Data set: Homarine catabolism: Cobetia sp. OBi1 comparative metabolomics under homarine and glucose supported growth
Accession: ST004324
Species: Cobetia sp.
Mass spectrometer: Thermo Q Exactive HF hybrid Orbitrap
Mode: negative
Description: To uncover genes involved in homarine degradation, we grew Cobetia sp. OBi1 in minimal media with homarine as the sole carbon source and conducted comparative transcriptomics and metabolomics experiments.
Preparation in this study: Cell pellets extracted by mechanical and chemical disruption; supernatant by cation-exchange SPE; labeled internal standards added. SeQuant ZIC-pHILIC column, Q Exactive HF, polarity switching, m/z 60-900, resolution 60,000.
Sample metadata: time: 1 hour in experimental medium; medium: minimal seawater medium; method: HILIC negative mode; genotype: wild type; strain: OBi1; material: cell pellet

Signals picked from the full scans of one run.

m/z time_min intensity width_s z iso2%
177.078 3.60 1.2e5 8 - -
67.029 3.60 1.2e5 5 - -
134.071 3.60 1.0e5 4 - -
149.046 3.60 9.9e4 10 - -
108.056 3.60 9.5e4 15 - -
123.067 3.60 7.2e4 8 - -
188.093 3.60 6.6e4 22 - -
161.082 3.60 6.6e4 35 - -
160.062 3.60 6.2e4 6 - -
202.073 3.60 5.8e4 18 - -
160.051 3.60 5.5e4 21 - -
249.098 3.60 4.6e4 19 - -
164.082 3.60 4.6e4 13 - -
191.093 3.60 4.0e4 21 - -
204.089 3.60 3.9e4 13 - -
334.897 3.60 3.8e4 14 - -
119.035 3.60 2.8e4 9 - -
116.933 3.62 2.7e5 39 - -
184.062 3.62 4.1e4 23 - -
92.033 3.62 3.8e4 19 - -
250.095 3.62 2.8e4 28 - -
256.920 3.65 8.0e4 12 - -
61.036 3.65 5.1e4 17 - -
63.991 3.65 2.8e4 21 - -
134.046 3.67 1.8e5 30 - -
122.035 3.67 1.3e5 9 - -
190.073 3.67 4.4e4 23 - -
337.090 3.67 4.1e4 28 - -
156.056 3.67 3.6e4 9 - -
474.843 3.68 2.8e4 45 - -
194.076 3.70 7.5e4 41 - -
103.998 3.70 3.8e4 41 - -
98.024 3.72 2.2e5 20 - -
61.027 3.72 3.4e4 18 - -
162.959 3.72 3.2e4 11 - -
296.075 3.72 2.7e4 30 - -
448.059 3.73 5.4e4 23 - -
113.023 3.75 8.3e4 172 - -
140.010 3.75 5.9e4 11 - -
88.011 3.75 3.6e4 26 - -
76.987 3.77 2.2e5 4 - -
115.039 3.77 1.4e5 43 - -
108.019 3.77 8.3e4 16 - -
104.024 3.77 5.2e4 22 - -
162.067 3.78 8.5e4 24 - -
201.078 3.78 3.6e4 6 - -
234.921 3.78 2.8e4 26 - -
157.011 3.80 4.8e4 5 - -
106.980 3.80 3.4e4 18 - -
113.032 3.82 4.8e4 14 - -
107.933 3.82 3.3e4 22 - -
269.249 3.85 3.7e4 35 - -
236.953 3.87 4.1e4 50 - -
198.954 3.87 3.7e4 48 - -
80.916 3.87 3.6e4 26 - -
131.070 3.87 3.5e4 13 - -
265.148 3.87 2.7e4 21 - -
336.899 3.89 7.1e4 89 - -
276.932 3.89 3.5e4 107 - -
189.033 3.90 1.6e5 43 - -
122.035 3.90 9.2e4 12 - -
61.027 3.90 3.7e4 9 - -
248.582 3.90 3.2e4 50 - -
157.011 3.95 4.3e4 11 - -
474.287 3.97 2.7e4 49 - -
129.055 4.01 3.9e4 57 - -
143.071 4.01 2.8e4 28 - -
248.080 4.02 1.0e5 46 - -
241.217 4.02 3.8e4 102 - -
213.186 4.02 3.2e4 11 - -
116.933 4.07 2.7e5 39 - -
95.984 4.07 3.0e4 16 - -
113.035 4.09 1.8e5 267 - -
94.962 4.09 4.1e4 22 - -
272.884 4.09 3.5e4 7 - -
185.003 4.09 3.4e4 18 - -
120.019 4.09 2.7e4 10 - -
93.020 4.11 8.9e4 7 - -
200.094 4.11 4.3e4 17 - -
89.013 4.11 3.3e4 7 - -
146.035 4.11 2.8e4 15 - -
136.051 4.13 2.6e5 7 - -
68.013 4.13 2.5e5 15 - -
121.051 4.13 2.2e5 5 - -
163.062 4.13 2.2e5 4 - -
95.024 4.13 2.2e5 9 - -
148.051 4.13 2.1e5 4 - -
130.040 4.13 2.0e5 8 - -
122.035 4.13 1.9e5 4 - -
133.051 4.13 1.9e5 10 - -
124.051 4.13 1.7e5 25 - -
118.040 4.13 1.7e5 9 - -
147.067 4.13 1.7e5 4 - -
131.036 4.13 1.6e5 8 - -
107.024 4.13 1.6e5 4 - -
157.051 4.13 1.5e5 4 - -
171.067 4.13 1.4e5 8 - -
186.078 4.13 1.3e5 7 - -
76.987 4.13 1.3e5 6 - -
159.067 4.13 1.3e5 13 - -
